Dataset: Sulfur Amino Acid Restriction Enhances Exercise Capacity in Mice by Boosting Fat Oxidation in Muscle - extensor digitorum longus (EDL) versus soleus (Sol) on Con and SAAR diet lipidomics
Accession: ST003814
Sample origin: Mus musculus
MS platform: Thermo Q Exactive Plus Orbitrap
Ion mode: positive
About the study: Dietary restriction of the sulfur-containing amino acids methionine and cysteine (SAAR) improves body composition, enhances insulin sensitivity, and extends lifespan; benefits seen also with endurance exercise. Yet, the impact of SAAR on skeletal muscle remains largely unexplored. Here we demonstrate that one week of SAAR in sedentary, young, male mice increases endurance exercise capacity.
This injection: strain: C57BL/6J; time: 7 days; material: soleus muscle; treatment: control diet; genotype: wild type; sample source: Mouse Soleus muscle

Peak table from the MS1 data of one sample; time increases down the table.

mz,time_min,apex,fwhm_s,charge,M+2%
424.362,7.42,3.3e5,10,-,-
445.222,7.42,3.0e5,6,-,-
423.310,7.42,2.9e5,41,-,-
556.420,7.42,2.7e5,63,-,-
253.143,7.42,2.6e5,7,-,-
440.267,7.44,2.0e6,13,1,-
309.278,7.44,7.3e5,10,-,-
275.237,7.44,6.5e5,14,-,-
291.268,7.44,6.5e5,10,-,-
752.515,7.44,4.8e5,8,-,-
423.241,7.44,3.4e5,8,-,-
385.237,7.44,3.1e5,7,-,-
411.310,7.44,3.1e5,43,-,-
297.082,7.44,3.0e5,7,-,-
287.200,7.47,1.8e6,54,1,-
329.174,7.47,9.0e5,13,-,-
616.462,7.47,7.1e5,11,-,-
382.315,7.47,5.4e5,15,-,-
540.353,7.47,2.6e5,35,-,-
440.336,7.49,2.4e6,11,1,-
354.263,7.49,2.2e6,10,1,-
358.294,7.49,1.6e6,13,1,-
307.263,7.49,1.4e6,20,1,-
376.232,7.49,1.3e6,14,1,-
322.237,7.49,1.1e6,8,-,-
708.488,7.49,7.4e5,8,-,-
392.315,7.49,7.4e5,11,-,-
364.284,7.49,6.6e5,13,-,-
406.331,7.49,6.3e5,13,-,-
350.268,7.49,5.1e5,8,-,-
418.331,7.49,3.7e5,48,-,-
365.289,7.49,3.6e5,14,-,-
496.399,7.49,3.5e5,53,-,-
409.294,7.49,3.2e5,68,-,-
516.389,7.49,3.1e5,49,-,-
340.320,7.49,2.8e5,7,-,-
269.190,7.51,1.2e6,20,1,-
404.264,7.51,1.1e6,22,-,-
366.263,7.51,1.1e6,8,-,-
313.179,7.51,1.1e6,18,-,-
323.257,7.51,1.0e6,40,1,-
572.436,7.51,8.4e5,11,-,-
309.326,7.51,6.3e5,8,-,-
284.177,7.51,6.1e5,8,-,-
380.279,7.51,5.1e5,13,-,-
506.347,7.51,4.5e5,11,-,-
964.713,7.51,4.2e5,10,-,-
257.153,7.51,3.9e5,28,-,-
530.405,7.51,2.6e5,71,-,-
315.156,7.54,1.9e6,10,1,-
275.164,7.54,1.9e6,10,1,-
327.077,7.54,1.8e6,10,1,-
267.174,7.54,1.3e6,11,-,-
664.462,7.54,8.9e5,10,1,-
267.231,7.54,7.6e5,14,-,-
461.289,7.54,6.8e5,13,-,-
403.201,7.54,5.1e5,10,-,-
524.431,7.54,3.2e5,18,-,-
398.362,7.54,2.6e5,6,-,-
325.273,7.56,1.3e6,21,-,-
483.271,7.56,1.1e6,11,-,-
301.179,7.56,1.0e6,17,1,-
362.268,7.56,6.0e5,13,-,-
425.325,7.56,5.8e5,11,-,-
321.263,7.56,5.8e5,10,-,-
335.257,7.56,5.3e5,61,-,-
498.414,7.56,4.7e5,43,-,-
307.094,7.56,4.1e5,8,-,-
419.242,7.56,3.3e5,28,-,-
602.426,7.56,2.6e5,43,-,-
285.184,7.58,1.6e6,35,-,-
620.436,7.58,1.4e6,10,1,-
528.410,7.58,1.1e6,10,-,-
327.158,7.58,1.0e6,8,1,-
288.253,7.58,4.3e5,13,-,-
344.185,7.58,3.7e5,7,-,-
295.310,7.58,3.6e5,7,-,-
347.256,7.58,3.3e5,25,-,-
471.214,7.58,3.2e5,14,-,-
397.294,7.58,3.0e5,52,-,-
363.251,7.58,2.8e5,22,-,-
348.237,7.61,7.0e5,8,-,-
420.308,7.61,6.9e5,10,-,-
282.279,7.61,6.0e5,13,-,-
436.239,7.61,4.6e5,14,-,-
259.205,7.61,4.2e5,118,-,-
325.179,7.61,4.0e5,7,-,-
317.151,7.61,3.2e5,7,-,-
448.239,7.61,2.6e5,8,-,-
292.235,7.61,2.5e5,17,-,-
484.384,7.63,1.2e6,11,1,-
303.195,7.63,6.4e5,84,-,-
854.582,7.63,3.4e5,8,-,-
293.210,7.63,3.2e5,6,-,-
427.268,7.63,3.1e5,24,-,-
300.289,7.63,2.5e5,8,-,-
576.410,7.65,2.0e6,10,1,-
424.378,7.65,5.9e5,15,1,-
410.362,7.65,5.0e5,15,-,-
251.237,7.65,4.6e5,10,-,-
